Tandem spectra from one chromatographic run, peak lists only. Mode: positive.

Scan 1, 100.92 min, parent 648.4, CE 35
630.1 999 / 630.9 464 / 612.4 415 / 591.8 239 / 613.4 227 / 220.9 178 / 277.0 158 / 228.0 145 / 616.9 144 / 590.3 141 / 599.2 137 / 227.3 136 / 585.0 131 / 584.2 127 / 517.8 118 / 365.2 118 / 588.9 116 / 395.0 112

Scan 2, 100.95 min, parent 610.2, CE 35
355.1 999 / 356.0 722 / 266.9 226 / 268.0 124 / 281.0 104 / 282.0 61 / 221.0 55 / 592.5 44 / 372.1 42 / 370.9 37 / 577.8 36 / 593.5 23 / 285.9 22 / 251.0 20

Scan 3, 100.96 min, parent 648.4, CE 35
630.4 999 / 631.1 839 / 592.3 379 / 613.6 344 / 588.6 319 / 590.3 314 / 559.8 302 / 348.2 277 / 518.2 255 / 599.6 249 / 334.9 234 / 629.3 231 / 393.4 212 / 277.3 188 / 349.4 179 / 574.6 170 / 591.3 152 / 611.4 151

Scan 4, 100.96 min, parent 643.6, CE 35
335.4 999 / 625.3 856 / 626.0 350 / 583.2 181 / 626.7 175 / 569.1 175 / 587.8 157 / 585.3 153 / 594.1 137 / 643.6 137 / 601.6 135 / 583.8 128 / 608.3 124 / 372.0 123 / 508.3 112 / 541.1 112 / 445.3 112 / 607.3 103

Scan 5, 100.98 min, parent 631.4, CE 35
613.5 999 / 191.0 210 / 612.5 177 / 571.4 162 / 387.2 150 / 577.3 123 / 595.3 121 / 575.3 102 / 455.3 97 / 557.1 92 / 459.4 84 / 475.4 76 / 327.3 68 / 423.2 64 / 567.7 62 / 274.3 62 / 559.4 61 / 369.3 60

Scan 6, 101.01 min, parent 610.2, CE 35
356.0 999 / 355.0 819 / 267.0 198 / 268.1 134 / 281.0 88 / 221.0 69 / 282.0 65 / 577.9 56 / 593.5 54 / 592.4 49 / 371.0 44 / 372.0 42 / 416.1 28 / 222.0 25 / 286.0 22

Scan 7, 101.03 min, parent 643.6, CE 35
626.3 999 / 627.2 919 / 608.7 391 / 336.4 319 / 612.5 287 / 609.5 266 / 566.4 265 / 325.2 265 / 594.0 253 / 371.9 233 / 440.2 232 / 570.6 226 / 335.0 216 / 577.3 207 / 373.1 198 / 341.4 187 / 575.7 177 / 277.3 175

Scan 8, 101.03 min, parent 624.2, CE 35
606.3 999 / 355.1 772 / 605.4 559 / 607.3 419 / 553.1 413 / 387.2 402 / 423.3 382 / 281.2 317 / 475.1 315 / 405.3 285 / 578.5 276 / 587.4 242 / 451.5 236 / 351.2 215 / 369.4 208 / 591.6 206 / 561.4 196 / 564.3 190

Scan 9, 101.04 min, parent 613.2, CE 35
358.1 999 / 357.0 971 / 356.0 859 / 355.0 446 / 269.1 175 / 595.3 173 / 268.0 170 / 585.3 152 / 270.1 124 / 267.1 122 / 283.0 113 / 282.0 97 / 581.2 93 / 579.9 90 / 222.0 76 / 594.3 74 / 281.0 71 / 287.0 69

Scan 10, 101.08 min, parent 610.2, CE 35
355.1 999 / 356.0 936 / 267.0 253 / 268.0 156 / 281.0 117 / 282.1 86 / 221.1 85 / 372.0 59 / 370.9 53 / 578.0 51 / 592.3 48 / 593.5 43 / 222.2 29 / 284.9 24 / 570.3 23

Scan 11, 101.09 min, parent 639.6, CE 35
597.3 999 / 621.3 789 / 611.3 329 / 607.3 307 / 596.7 295 / 389.2 274 / 406.8 169 / 579.4 165 / 371.2 116 / 369.2 74 / 595.4 74 / 608.3 69 / 387.1 56 / 567.4 56 / 598.3 55 / 580.4 51 / 249.3 38 / 553.4 37

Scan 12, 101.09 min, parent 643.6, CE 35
626.6 999 / 335.6 360 / 276.1 187 / 625.5 133 / 459.4 131 / 373.1 131 / 515.1 126 / 336.4 122 / 580.2 105 / 495.3 103 / 608.3 97 / 612.3 93 / 518.1 93 / 358.5 82 / 337.3 78 / 598.9 74 / 556.7 66 / 355.2 63

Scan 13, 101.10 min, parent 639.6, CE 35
598.4 999 / 622.4 659 / 282.3 604 / 594.7 527 / 621.7 390 / 612.4 377 / 390.2 235 / 389.3 207 / 580.4 165 / 608.3 150 / 581.3 148 / 597.5 148 / 371.2 134 / 333.4 113 / 372.3 105 / 623.4 96 / 369.2 75 / 611.4 74

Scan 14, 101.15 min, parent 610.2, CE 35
357.0 999 / 355.1 648 / 356.1 450 / 266.9 215 / 269.1 162 / 281.1 92 / 283.1 89 / 268.1 85 / 578.9 68 / 221.1 65 / 593.4 55 / 594.6 48 / 372.0 38 / 373.1 38 / 282.1 35 / 371.0 29 / 491.1 26 / 223.1 24

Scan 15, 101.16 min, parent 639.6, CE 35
621.4 999 / 389.4 447 / 597.3 431 / 579.4 335 / 611.5 320 / 406.9 280 / 607.3 261 / 371.2 222 / 369.1 161 / 580.4 143 / 387.3 100 / 388.7 81 / 595.5 72 / 596.3 68 / 565.2 66 / 581.4 64 / 373.2 52 / 582.5 41

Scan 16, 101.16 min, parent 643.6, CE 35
626.4 999 / 627.3 481 / 387.3 357 / 335.5 329 / 336.5 322 / 608.4 322 / 537.2 288 / 337.2 277 / 612.9 237 / 577.2 231 / 562.3 225 / 587.0 206 / 459.5 199 / 577.9 198 / 341.2 192 / 584.7 185 / 526.2 175 / 372.3 170

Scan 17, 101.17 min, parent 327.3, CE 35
282.2 999 / 310.2 388 / 250.3 50 / 292.3 41 / 129.1 27 / 300.2 25

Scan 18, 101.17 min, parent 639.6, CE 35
622.4 999 / 594.5 658 / 282.2 561 / 389.1 345 / 390.3 307 / 612.4 285 / 580.5 257 / 621.6 246 / 598.4 233 / 608.4 186 / 372.2 162 / 371.3 147 / 408.0 147 / 406.8 135 / 623.3 129 / 581.4 111 / 369.3 107 / 611.4 84

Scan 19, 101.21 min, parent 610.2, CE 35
357.1 999 / 355.1 704 / 356.1 510 / 267.0 188 / 268.9 162 / 593.3 105 / 268.0 84 / 281.1 80 / 283.1 77 / 282.2 71 / 221.0 60 / 373.1 56 / 578.8 45 / 594.5 45 / 223.1 31 / 417.0 30 / 372.2 25 / 222.1 25

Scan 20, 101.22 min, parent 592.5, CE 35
574.6 999 / 575.6 127 / 330.3 117 / 592.4 85 / 295.2 20

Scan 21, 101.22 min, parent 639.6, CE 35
621.5 999 / 389.3 485 / 579.3 402 / 611.5 302 / 597.4 173 / 369.1 168 / 406.8 135 / 371.3 126 / 580.4 109 / 607.3 98 / 596.2 94 / 373.3 79 / 430.0 64 / 387.3 49 / 581.5 37 / 343.2 36 / 331.0 34 / 417.0 33

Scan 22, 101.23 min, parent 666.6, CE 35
650.7 999 / 622.7 562 / 619.3 472 / 649.9 267 / 601.6 229 / 651.5 212 / 550.4 209 / 633.7 194 / 587.6 170 / 330.3 170 / 521.2 154 / 598.1 154 / 606.7 151 / 283.2 139 / 605.2 130 / 609.3 120 / 590.5 118 / 580.4 114

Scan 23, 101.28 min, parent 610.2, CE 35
355.1 999 / 591.4 453 / 592.3 174 / 267.0 165 / 281.0 111 / 221.1 52 / 370.9 47 / 576.9 34 / 285.0 25

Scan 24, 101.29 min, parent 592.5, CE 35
574.6 999 / 330.3 87 / 575.6 65 / 592.4 63

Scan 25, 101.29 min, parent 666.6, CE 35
649.3 999 / 311.4 157 / 607.3 157 / 593.5 156 / 279.3 135 / 477.3 129 / 597.7 127 / 449.3 121 / 406.9 112 / 636.2 106 / 399.2 99 / 428.9 98 / 493.5 92 / 608.7 89 / 521.1 81 / 397.1 79 / 370.4 79 / 618.4 75

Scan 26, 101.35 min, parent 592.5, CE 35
574.6 999 / 575.6 106 / 592.4 91 / 330.3 88

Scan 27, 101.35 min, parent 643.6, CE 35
625.5 999 / 335.4 652 / 336.3 533 / 597.5 355 / 594.3 190 / 309.2 188 / 585.7 183 / 626.3 179 / 583.3 135 / 581.4 133 / 607.3 126 / 428.6 108 / 255.1 101 / 349.3 100 / 599.5 97 / 297.2 94 / 379.5 89 / 613.5 84

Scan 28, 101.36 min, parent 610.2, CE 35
355.0 999 / 591.3 308 / 267.0 217 / 592.3 206 / 281.0 102 / 221.1 47 / 370.9 44 / 284.9 34 / 576.9 22

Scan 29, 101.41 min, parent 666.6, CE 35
648.6 999 / 647.9 820 / 599.3 562 / 609.3 436 / 617.3 359 / 311.3 354 / 336.2 337 / 649.8 334 / 634.5 299 / 319.2 286 / 631.0 257 / 554.1 237 / 370.3 207 / 622.5 205 / 329.4 202 / 603.1 198 / 407.0 195 / 635.4 193

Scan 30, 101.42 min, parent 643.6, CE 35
335.4 999 / 625.4 678 / 336.4 250 / 611.7 146 / 337.2 136 / 554.2 128 / 583.6 120 / 513.2 118 / 607.3 111 / 569.5 107 / 391.2 95 / 308.3 83 / 597.2 82 / 446.2 81 / 281.3 79 / 211.1 79 / 416.2 79 / 585.4 77

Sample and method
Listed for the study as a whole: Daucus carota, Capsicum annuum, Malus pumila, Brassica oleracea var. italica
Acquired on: LTQ-FT (Thermo Fisher Scientific)
Sample: organism: Brassica rapa var. pekinensis; tissue: shoot; isolate: KDRI2022_SE62_KP005
Study: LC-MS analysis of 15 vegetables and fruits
